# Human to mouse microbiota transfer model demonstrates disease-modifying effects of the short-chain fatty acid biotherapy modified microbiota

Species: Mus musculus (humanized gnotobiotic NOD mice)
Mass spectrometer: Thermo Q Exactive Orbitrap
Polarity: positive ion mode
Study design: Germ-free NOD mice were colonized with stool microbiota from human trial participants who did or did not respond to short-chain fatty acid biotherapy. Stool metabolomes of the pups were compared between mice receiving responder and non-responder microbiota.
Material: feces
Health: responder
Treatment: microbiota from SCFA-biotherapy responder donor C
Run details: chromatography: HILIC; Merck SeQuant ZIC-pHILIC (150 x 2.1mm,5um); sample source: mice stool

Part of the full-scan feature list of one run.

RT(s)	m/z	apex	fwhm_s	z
270	373.2587	1.4e6	39	-
270	342.2396	1.3e6	26	-
270	536.3301	1.3e6	23	-
270	425.3092	1.3e6	47	-
270	437.3055	1.2e6	20	-
271	471.3465	2.5e6	33	1
271	455.3507	2.4e6	51	-
271	191.0922	1.3e6	6	-
271	362.2096	1.2e6	5	-
272	376.2237	3.0e6	28	-
272	477.2723	2.5e6	34	-
272	361.2953	2.1e6	30	-
272	956.5742	1.3e6	23	-
272	944.5328	1.0e6	13	-
273	535.3311	4.5e6	28	-
273	429.2686	1.9e6	25	-
273	253.0712	1.5e6	8	-
273	519.2820	1.2e6	42	-
274	412.2434	2.7e6	31	-
274	180.1024	2.1e6	27	-
275	306.1339	3.1e6	17	-
275	218.1541	1.5e6	66	-
275	300.2025	1.2e6	7	-
275	265.0976	1.1e6	14	-
276	943.5269	2.3e6	14	-
276	379.3060	1.8e6	17	-
276	614.2318	1.2e6	23	-
276	244.1548	1.2e6	7	-
276	219.1386	1.2e6	17	-
276	333.2067	1.1e6	88	-
276	125.0365	2.3e6	7	-
276	517.3020	2.0e6	28	-
276	457.3352	1.7e6	28	-
276	167.1072	1.2e6	12	-
276	322.1288	1.2e6	24	-
276	338.2085	1.2e6	13	-
277	255.0872	1.9e6	5	-
277	377.2907	1.9e6	20	-
277	407.2034	1.3e6	38	-
277	296.1491	1.1e6	9	-
277	362.1241	1.1e6	23	-
278	400.1394	5.6e6	7	1
278	416.1705	3.1e6	10	1
278	444.2963	2.3e6	13	-
278	473.2139	1.5e6	8	-
278	256.1762	1.4e6	5	-
278	308.1498	1.3e6	5	-
278	350.1240	1.2e6	31	-
279	621.3139	4.5e6	35	1
279	430.3170	2.5e6	12	-
279	402.2860	2.4e6	7	-
279	239.1501	1.3e6	7	-
279	520.2803	1.2e6	33	-
280	364.1878	3.5e6	7	-
280	428.3010	3.2e6	8	1
280	561.3301	1.9e6	24	-
280	400.2700	1.8e6	6	-
280	430.2802	1.3e6	52	-
280	394.2280	1.3e6	27	-
281	311.2225	4.9e6	9	-
281	603.3035	4.2e6	30	1
281	327.2173	4.0e6	11	-
281	329.2327	4.0e6	7	-
281	277.1294	3.9e6	6	-
281	332.1821	2.7e6	11	-
281	393.2272	2.4e6	24	-
281	350.1736	2.1e6	7	-
281	609.3290	2.0e6	8	-
281	434.2567	2.0e6	7	-
281	448.2819	1.9e6	14	-
281	404.2117	1.8e6	9	-
281	547.3124	1.7e6	15	-
281	338.1734	1.7e6	4	-
281	429.2371	1.5e6	7	-
281	607.3134	1.5e6	11	-
281	404.2650	1.5e6	21	-
281	524.2628	1.4e6	32	-
281	650.3412	1.4e6	14	-
281	137.0965	1.3e6	8	-
281	339.1932	1.3e6	48	-
281	518.2619	1.3e6	11	-
281	423.2222	1.2e6	9	-
281	336.1443	1.2e6	16	-
281	635.3414	1.2e6	6	-
281	504.2921	1.1e6	7	-
281	569.2911	1.1e6	4	-
281	611.3444	1.1e6	6	-
282	331.2487	5.2e6	5	1
282	347.2435	4.0e6	8	-
282	364.2700	3.9e6	8	1
282	542.2726	3.3e6	9	-
282	541.2671	3.2e6	7	-
282	468.3087	3.0e6	9	-
282	460.2926	2.8e6	5	-
282	411.2384	2.7e6	40	-
282	378.2495	2.6e6	6	-
282	446.2763	2.5e6	9	-
282	349.2591	2.3e6	5	-
282	402.2495	2.2e6	12	-
282	336.1926	1.9e6	10	-
